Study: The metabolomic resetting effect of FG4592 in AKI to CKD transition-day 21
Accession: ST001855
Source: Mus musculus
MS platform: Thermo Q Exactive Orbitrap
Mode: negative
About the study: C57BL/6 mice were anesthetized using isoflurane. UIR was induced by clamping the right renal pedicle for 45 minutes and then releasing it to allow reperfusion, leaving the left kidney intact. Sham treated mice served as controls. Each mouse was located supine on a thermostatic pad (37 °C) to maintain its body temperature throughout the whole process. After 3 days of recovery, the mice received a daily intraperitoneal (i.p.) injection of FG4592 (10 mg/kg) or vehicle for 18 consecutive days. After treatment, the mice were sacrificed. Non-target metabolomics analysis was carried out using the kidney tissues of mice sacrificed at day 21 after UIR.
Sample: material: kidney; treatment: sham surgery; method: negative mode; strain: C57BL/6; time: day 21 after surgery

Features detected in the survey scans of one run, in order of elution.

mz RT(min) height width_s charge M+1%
500.846 1.53 1.9e6 5 - -
212.921 1.53 1.8e6 5 - -
516.820 1.53 1.7e6 5 - -
448.832 1.53 1.6e6 5 - -
367.106 1.53 1.5e6 4 - -
116.045 1.53 1.3e6 5 - -
380.845 1.53 1.2e6 5 - -
229.059 1.53 1.1e6 7 - -
307.085 1.53 1.1e6 10 1 12
584.808 1.53 9.7e5 5 - -
532.794 1.53 8.0e5 5 - -
568.834 1.53 7.3e5 5 - -
282.907 1.53 7.2e5 5 - -
366.868 1.53 7.1e5 5 - -
151.060 1.55 3.6e6 6 - -
197.066 1.55 1.8e6 6 - -
162.076 1.55 1.3e6 6 - -
209.066 1.55 8.0e5 7 - -
139.983 1.57 1.1e7 6 - -
241.092 1.57 2.9e6 6 1 7
257.066 1.57 2.2e6 7 1 9
325.054 1.57 6.8e5 6 - -
154.061 1.60 5.1e7 6 - -
167.020 1.60 3.8e6 6 - -
131.081 1.60 3.8e6 13 1 5
88.039 1.60 2.2e6 6 - -
222.049 1.60 2.0e6 6 - -
195.050 1.60 1.6e6 9 - -
149.044 1.60 1.3e6 6 - -
249.079 1.60 1.3e6 5 - -
310.115 1.60 1.0e6 5 - -
279.090 1.60 6.4e5 4 - -
277.141 1.60 6.3e5 9 1 10
89.023 1.62 2.0e7 20 - -
173.104 1.62 1.9e7 9 1 7
114.055 1.62 4.2e6 6 1 6
160.061 1.62 3.0e6 6 - -
375.153 1.62 2.6e6 8 - -
166.017 1.62 1.8e6 5 - -
189.057 1.62 1.5e6 5 - -
